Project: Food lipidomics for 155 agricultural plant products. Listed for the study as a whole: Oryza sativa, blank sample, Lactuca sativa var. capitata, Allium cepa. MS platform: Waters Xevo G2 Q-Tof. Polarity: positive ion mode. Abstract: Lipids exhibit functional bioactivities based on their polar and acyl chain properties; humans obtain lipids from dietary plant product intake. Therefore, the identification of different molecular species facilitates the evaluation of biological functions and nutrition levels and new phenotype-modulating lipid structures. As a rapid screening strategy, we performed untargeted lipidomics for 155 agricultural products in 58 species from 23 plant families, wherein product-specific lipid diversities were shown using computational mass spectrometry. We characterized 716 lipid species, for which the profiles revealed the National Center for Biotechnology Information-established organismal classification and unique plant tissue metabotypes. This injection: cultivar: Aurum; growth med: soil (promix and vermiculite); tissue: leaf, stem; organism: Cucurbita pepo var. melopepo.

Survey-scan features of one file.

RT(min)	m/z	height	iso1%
1.30	477.276	3.2e2	-
1.31	265.148	6.2e2	-
1.31	962.510	2.8e2	-
1.31	190.955	6.0e2	-
1.31	155.975	3.5e2	-
1.32	144.982	6.4e2	-
1.32	251.202	3.0e2	-
1.32	520.327	4.9e2	-
1.32	335.254	4.4e2	-
1.32	298.268	3.7e2	-
1.34	188.960	9.0e2	-
1.34	961.525	5.6e2	-
1.35	316.324	6.4e2	-
1.35	961.780	6.1e2	-
1.35	1281.697	5.6e2	-
1.35	181.117	3.7e2	-
1.35	118.091	2.9e2	-
1.36	961.530	6.4e2	-
1.36	335.258	4.5e2	-
1.36	477.282	2.9e2	-
1.37	962.274	5.2e2	-
1.37	144.984	8.6e2	-
1.37	961.771	1.0e3	-
1.37	247.230	5.5e2	-
1.38	281.197	3.1e2	-
1.38	1282.374	6.1e2	-
1.38	155.978	3.8e2	-
1.38	961.995	3.5e2	-
1.39	348.298	9.0e2	29
1.39	618.425	5.1e2	-
1.39	171.152	4.4e2	-
1.39	520.322	3.9e2	-
1.39	962.535	3.1e2	-
1.39	962.038	7.1e2	-
1.39	1282.029	5.7e2	-
1.39	171.149	3.6e2	-
1.40	316.317	4.7e2	-
1.40	602.424	4.4e2	-
1.40	170.126	4.3e2	-
1.40	962.255	6.3e2	-
1.40	317.290	5.0e2	-
1.41	1282.704	3.4e2	-
1.41	197.001	7.6e2	-
1.41	601.424	6.1e2	-
1.42	335.263	4.8e2	-
1.42	261.245	5.8e2	-
1.43	519.330	1.2e3	-
1.43	247.229	8.4e2	-
1.43	601.442	5.5e2	-
1.43	311.257	2.9e2	-
1.43	279.227	4.7e2	-
1.43	146.984	2.9e2	-
1.44	300.290	3.7e2	-
1.46	277.215	1.4e3	-
1.46	198.100	3.5e2	-
1.46	600.418	3.5e2	-
1.46	279.223	3.3e2	-
1.46	317.249	5.7e2	-
1.47	354.272	1.1e3	-
1.47	386.275	4.7e2	26
1.47	533.360	6.7e2	-
1.47	546.364	5.1e2	43
1.47	197.005	4.4e2	-
1.47	221.158	3.0e2	-
1.47	146.982	2.9e2	-
1.48	335.258	8.2e2	-
1.48	188.955	7.5e2	-
1.48	618.422	3.9e2	-
1.48	155.974	3.1e2	-
1.48	553.278	5.3e2	-
1.48	103.959	3.5e2	-
1.49	832.604	2.8e2	-
1.49	149.023	4.4e2	-
1.50	261.222	1.1e3	-
1.50	538.303	8.7e2	18
1.50	518.311	7.1e2	-
1.50	182.987	4.1e2	-
1.50	181.122	3.9e2	-
1.50	619.424	3.6e2	-
1.50	816.787	3.2e2	-
1.50	221.152	3.1e2	-
1.51	295.225	4.4e2	-
1.51	583.413	3.8e2	-
1.51	243.212	3.2e2	-
1.51	190.959	7.0e2	-
1.51	601.412	6.6e2	-
1.51	573.380	3.7e2	-
1.52	515.325	5.6e2	-
1.52	118.090	3.7e2	-
1.52	149.028	2.8e2	-
1.52	219.175	2.9e2	-
1.53	518.330	5.6e2	-
1.53	553.278	4.0e2	-
1.53	197.000	3.8e2	-
1.53	188.963	5.7e2	-
1.53	497.324	3.9e2	-
1.53	515.314	3.2e2	-
1.53	405.265	2.8e2	-
1.53	261.239	3.9e2	-
1.54	149.932	1.1e3	-
